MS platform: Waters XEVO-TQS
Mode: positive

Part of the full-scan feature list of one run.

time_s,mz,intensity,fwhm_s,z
409,138.612,3.3e7,12,-
409,138.676,3.2e7,12,-
409,138.740,3.2e7,12,-
409,139.253,3.1e7,12,-
409,215.200,3.0e7,10,-
409,256.374,2.2e7,8,-
409,138.484,2.0e7,12,-
409,282.563,1.9e7,8,-
409,85.075,1.6e7,10,-
409,84.882,1.6e7,10,-
409,85.010,1.6e7,8,-
409,84.754,1.5e7,10,-
409,81.424,1.4e7,8,-
409,139.381,1.4e7,8,-
409,81.360,1.4e7,8,-
409,84.818,1.4e7,8,-
409,84.562,1.4e7,8,-
409,101.789,1.4e7,8,-
409,102.046,1.3e7,10,-
409,344.607,1.2e7,8,-
411,255.861,9.0e7,22,-
411,255.733,8.6e7,24,-
411,256.310,4.3e7,14,-
411,138.804,3.5e7,12,-
411,139.125,3.4e7,12,-
411,363.432,1.9e7,18,-
411,99.868,1.8e7,31,-
411,99.932,1.8e7,31,-
411,99.996,1.6e7,31,-
411,100.252,1.5e7,31,-
411,84.946,1.4e7,8,-
411,99.804,1.4e7,31,-
411,99.676,1.4e7,31,-
411,254.197,1.4e7,10,-
411,215.328,1.4e7,8,-
411,85.139,1.3e7,8,-
411,385.969,1.3e7,8,-
411,81.616,1.2e7,8,-
413,125.420,7.0e7,29,-
413,97.499,3.7e7,14,-
